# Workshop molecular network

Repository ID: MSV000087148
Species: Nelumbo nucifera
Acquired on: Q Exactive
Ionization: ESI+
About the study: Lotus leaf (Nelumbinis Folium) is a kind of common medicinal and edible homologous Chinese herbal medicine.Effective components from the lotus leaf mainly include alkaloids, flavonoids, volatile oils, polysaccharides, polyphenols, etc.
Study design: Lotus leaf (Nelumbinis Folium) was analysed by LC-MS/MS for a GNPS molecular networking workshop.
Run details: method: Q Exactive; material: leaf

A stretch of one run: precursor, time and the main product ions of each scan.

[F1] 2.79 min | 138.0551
25-100%: 84.9601 / 86.9931 / 104.9635 / 105.0034 / 119.0189 / 136.0616 / 138.0547
0-25%: 68.9827 / 72.9377 / 90.9480

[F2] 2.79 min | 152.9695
25-100%: 84.9601 / 104.9635 / 119.0190 / 121.0164
0-25%: 68.9827 / 86.9931 / 90.9481 / 101.0086 / 105.0035 / 120.0198

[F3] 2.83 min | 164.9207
25-100%: 101.0086 / 104.9635 / 119.0190 / 120.0808
0-25%: 84.9601 / 90.9481 / 120.0197 / 132.9581 / 133.0346 / 164.9201

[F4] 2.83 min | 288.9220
25-100%: 90.9770
0-25%: 80.9483 / 82.9455 / 107.0492 / 107.9671 / 135.0027 / 150.9974 / 164.9201 / 220.9340 / 287.1096

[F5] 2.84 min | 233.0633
25-100%: 80.9483 / 96.9221 / 98.9193 / 107.9670 / 149.0184 / 164.9201 / 233.0623
0-25%: 90.9770 / 104.9924 / 203.0525

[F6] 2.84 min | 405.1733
25-100%: 80.9483 / 107.9670 / 405.1726
0-25%: 62.9822 / 64.9780 / 82.9452 / 90.9770 / 135.0026 / 149.0186 / 220.9339

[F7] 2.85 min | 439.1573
25-100%: 80.9483 / 90.9770 / 107.9670 / 439.1560
0-25%: 64.9779 / 82.9454 / 149.0182 / 158.9641 / 216.9227 / 277.0897

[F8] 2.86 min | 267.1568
25-100%: 136.0616 / 219.0800 / 251.1060 / 267.1562
0-25%: 80.9483 / 191.0852 / 200.9743 / 220.0843 / 248.1122 / 265.1401

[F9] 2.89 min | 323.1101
25-100%: 80.9483 / 90.9770 / 107.9671 / 321.1148 / 323.1085
0-25%: 62.9823 / 82.9453 / 128.9534 / 135.0028 / 162.0498

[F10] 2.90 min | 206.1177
25-100%: 80.9483 / 149.0235 / 206.1172
0-25%: 57.0705 / 62.9824 / 84.9601 / 90.9770 / 146.9818 / 188.0704 / 204.0560

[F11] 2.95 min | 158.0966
25-100%: 90.9770 / 113.9638 / 116.0471 / 158.0962
0-25%: 53.0393 / 72.9377 / 84.9602 / 95.0495 / 116.9721 / 141.0004

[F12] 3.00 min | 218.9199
25-100%: 80.9483 / 82.9454 / 90.9770 / 133.0371
0-25%: 117.0424 / 146.0688 / 149.0184 / 160.0843 / 176.1156 / 217.1042

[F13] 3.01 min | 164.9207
25-100%: 119.0190 / 120.0808
0-25%: 84.9601 / 90.9481 / 101.0086 / 104.9636 / 120.0199 / 132.9583 / 133.0347 / 164.9196

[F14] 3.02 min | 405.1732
25-100%: 64.9780 / 80.9483 / 107.9670 / 405.1727
0-25%: 82.9453 / 90.9771 / 135.0028 / 149.0185 / 164.9202 / 225.0131

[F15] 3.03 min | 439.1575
25-100%: 80.9483 / 90.9770 / 439.1564
0-25%: 64.9780 / 82.9453 / 107.9671 / 149.0183 / 158.9638 / 164.9203 / 216.9224

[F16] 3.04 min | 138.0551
25-100%: 68.9827 / 72.9377 / 84.9601 / 86.9931 / 90.9481 / 104.9635 / 105.0035 / 116.9720 / 119.0190 / 138.0547

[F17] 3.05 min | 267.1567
25-100%: 136.0617 / 219.0800 / 251.1062
0-25%: 80.9483 / 82.9454 / 132.9872 / 191.0854 / 200.9743 / 220.0841 / 267.1562

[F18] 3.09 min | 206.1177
25-100%: 80.9483 / 149.0235 / 206.1173
0-25%: 57.0706 / 62.9825 / 84.9600 / 90.9770 / 146.0603 / 188.0705 / 204.1014

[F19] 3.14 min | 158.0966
25-100%: 90.9770 / 116.0471 / 158.0961
0-25%: 53.0393 / 72.9377 / 84.9600 / 95.0494 / 113.9637 / 131.9741 / 141.0005

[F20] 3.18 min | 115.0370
25-100%: 84.9601
0-25%: 56.9655 / 57.9355 / 70.0657 / 72.9377 / 74.9381 / 82.0142 / 98.9755 / 100.0246 / 102.9704

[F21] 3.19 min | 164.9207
25-100%: 119.0190 / 120.0808
0-25%: 80.9483 / 84.9601 / 101.0086 / 104.9635 / 120.0198 / 133.0345 / 137.0294 / 164.9197

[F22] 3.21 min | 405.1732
25-100%: 80.9482 / 107.9669 / 405.1723
0-25%: 62.9824 / 64.9780 / 82.9454 / 90.9770 / 149.0184 / 164.9198 / 225.0130

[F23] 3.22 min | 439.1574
25-100%: 80.9482 / 90.9770 / 439.1563
0-25%: 64.9780 / 82.9453 / 107.9670 / 149.0182 / 158.9639 / 164.9205 / 216.9224

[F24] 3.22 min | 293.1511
25-100%: 80.9483 / 90.9770 / 143.0466 / 149.0182 / 164.9201 / 185.0444
0-25%: 64.9779 / 82.9453 / 107.9668 / 186.0509

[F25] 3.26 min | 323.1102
25-100%: 107.9669 / 323.1096
0-25%: 62.9823 / 80.9482 / 82.9451 / 90.9769 / 120.9870 / 128.9536 / 164.9202 / 180.8946

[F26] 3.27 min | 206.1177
25-100%: 80.9483 / 149.0235 / 206.1172
0-25%: 57.0706 / 62.9823 / 84.9600 / 90.9770 / 146.0596 / 164.9201 / 188.0702

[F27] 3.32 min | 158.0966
25-100%: 90.9770 / 116.0471 / 158.0961
0-25%: 53.0393 / 72.9377 / 84.9601 / 95.0494 / 113.9637 / 116.9721 / 141.0001

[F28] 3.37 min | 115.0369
25-100%: 84.9601
0-25%: 56.9655 / 57.9355 / 70.0657 / 72.9377 / 74.9381 / 82.0142 / 98.9756 / 100.0246 / 102.9705

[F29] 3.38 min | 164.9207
25-100%: 120.0808
0-25%: 80.9483 / 84.9601 / 101.0086 / 104.9635 / 119.0190 / 131.0491 / 132.9581 / 133.0347 / 164.9198

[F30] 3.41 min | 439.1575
25-100%: 80.9483 / 90.9770 / 439.1567
0-25%: 64.9781 / 82.9454 / 107.9670 / 149.0184 / 158.9637 / 164.9199 / 216.9226

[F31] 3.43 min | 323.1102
25-100%: 80.9483 / 107.9669 / 323.1093
0-25%: 62.9823 / 82.9453 / 90.9769 / 128.9532 / 149.0184 / 164.9202 / 180.8941

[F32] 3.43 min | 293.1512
25-100%: 80.9483 / 143.0466 / 164.9203 / 185.0445
0-25%: 64.9780 / 82.9454 / 90.9771 / 107.9670 / 149.0183 / 186.0507

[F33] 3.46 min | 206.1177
25-100%: 80.9483 / 149.0236 / 206.1172
0-25%: 57.0706 / 62.9824 / 90.9770 / 146.0596 / 164.9202 / 188.0704 / 204.1010

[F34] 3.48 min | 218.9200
25-100%: 80.9483 / 82.9454 / 90.9770 / 133.0372
0-25%: 117.0424 / 146.0687 / 149.0182 / 160.0843 / 176.1154 / 217.1039

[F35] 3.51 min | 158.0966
25-100%: 90.9770 / 116.0472 / 158.0963
0-25%: 53.0393 / 62.9824 / 72.9377 / 84.9603 / 95.0496 / 113.9638 / 141.0003

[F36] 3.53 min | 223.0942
25-100%: 164.9200
0-25%: 62.9824 / 80.9483 / 90.9769 / 96.9221 / 98.9191 / 104.9926 / 107.9669 / 149.0231 / 223.0934

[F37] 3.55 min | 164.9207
25-100%: 119.0190 / 120.0807 / 164.9198
0-25%: 80.9482 / 84.9601 / 101.0086 / 104.9635 / 120.0197 / 132.9581 / 133.0345

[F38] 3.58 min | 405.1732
25-100%: 80.9483 / 107.9669 / 405.1724
0-25%: 64.9780 / 82.9453 / 90.9767 / 135.0025 / 149.0185 / 164.9199 / 225.0129

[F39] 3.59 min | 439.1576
25-100%: 80.9483 / 439.1565
0-25%: 64.9781 / 82.9453 / 90.9770 / 107.9670 / 149.0183 / 158.9639 / 164.9200 / 216.9222

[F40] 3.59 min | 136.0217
25-100%: 84.9601 / 104.9635 / 119.0189
0-25%: 68.9827 / 72.9376 / 86.9931 / 90.9480 / 101.0086 / 105.0034 / 136.0213

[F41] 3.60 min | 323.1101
25-100%: 323.1095
0-25%: 62.9824 / 80.9482 / 82.9452 / 107.9670 / 128.9536 / 149.0182 / 164.9205 / 180.8941 / 185.0435

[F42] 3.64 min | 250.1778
25-100%: 80.9483 / 98.9845 / 161.0958 / 164.9200 / 191.0851 / 219.0799
0-25%: 62.9823 / 64.9780 / 107.9670 / 250.1771

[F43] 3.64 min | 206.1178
25-100%: 80.9483 / 149.0235 / 206.1172
0-25%: 57.0706 / 62.9823 / 64.9780 / 90.9770 / 146.0600 / 164.9201 / 188.0700

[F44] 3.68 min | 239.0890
25-100%: 239.0884
0-25%: 62.9824 / 64.9779 / 80.9481 / 90.9770 / 104.9925 / 107.9668 / 144.9873 / 164.9201 / 180.8940

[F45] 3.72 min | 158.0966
25-100%: 90.9770 / 158.0962
0-25%: 53.0393 / 62.9824 / 72.9376 / 95.0494 / 113.9638 / 116.0471 / 116.9723 / 141.0002

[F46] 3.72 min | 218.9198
25-100%: 80.9483 / 82.9453 / 90.9770 / 133.0371
0-25%: 64.9781 / 117.0424 / 146.0687 / 160.0843 / 176.1152 / 217.1045

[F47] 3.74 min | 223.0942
25-100%: 164.9200
0-25%: 62.9823 / 80.9483 / 84.9599 / 90.9769 / 96.9220 / 104.9924 / 107.9670 / 149.0229 / 223.0938

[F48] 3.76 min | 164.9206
25-100%: 101.0086 / 104.9635 / 119.0189 / 120.0807 / 164.9198
0-25%: 80.9483 / 84.9601 / 120.0198 / 133.0346 / 137.0293

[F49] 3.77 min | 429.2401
25-100%: 64.9781 / 80.9483 / 82.9453 / 90.9770 / 107.9670 / 149.0182 / 158.9639 / 164.9204
0-25%: 216.9226 / 344.9977

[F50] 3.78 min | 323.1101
25-100%: 323.1096
0-25%: 62.9824 / 80.9484 / 82.9453 / 107.9670 / 120.9873 / 128.9537 / 149.0184 / 164.9201 / 180.8939

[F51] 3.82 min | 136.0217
25-100%: 84.9601 / 104.9635 / 119.0189 / 136.0213
0-25%: 68.9827 / 72.9376 / 86.9931 / 90.9480 / 101.0086 / 105.0034

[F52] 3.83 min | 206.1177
25-100%: 80.9483 / 146.0598 / 149.0235 / 188.0702 / 206.1172
0-25%: 57.0706 / 62.9824 / 90.9769 / 164.9200 / 204.1010

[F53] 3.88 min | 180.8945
25-100%: 62.9824 / 84.9601 / 98.9756 / 133.0346 / 136.0087 / 149.0228 / 163.0384
0-25%: 104.9924 / 136.0751 / 179.0630

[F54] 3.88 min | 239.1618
25-100%: 90.9770 / 104.9925 / 239.1611
0-25%: 62.9824 / 64.9778 / 107.9669 / 118.9716 / 144.9867 / 172.9792 / 180.8938

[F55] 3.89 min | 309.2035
25-100%: 80.9483 / 107.9671 / 164.9199 / 201.0186 / 309.2016
0-25%: 62.9822 / 64.9779 / 90.9767 / 184.8887 / 185.0447

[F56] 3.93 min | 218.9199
25-100%: 80.9483 / 82.9453 / 90.9770 / 133.0371
0-25%: 64.9780 / 117.0423 / 146.0687 / 160.0843 / 176.1156 / 217.1047

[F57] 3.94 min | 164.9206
25-100%: 104.9635 / 119.0189 / 120.0808 / 164.9199
0-25%: 80.9483 / 101.0086 / 120.0197 / 132.9581 / 133.0346 / 137.0293

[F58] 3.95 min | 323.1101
25-100%: 80.9483 / 107.9668 / 128.9533 / 323.1094
0-25%: 62.9822 / 82.9452 / 120.9870 / 149.0186 / 164.9204 / 180.8938

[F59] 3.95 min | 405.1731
25-100%: 107.9670 / 405.1723
0-25%: 64.9780 / 80.9482 / 82.9453 / 90.9769 / 135.0025 / 149.0182 / 164.9200 / 184.8882

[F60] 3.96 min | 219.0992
25-100%: 82.9453 / 90.9770 / 133.0371
0-25%: 80.9482 / 117.0424 / 146.0687 / 160.0843 / 176.1156 / 217.1042 / 219.0992
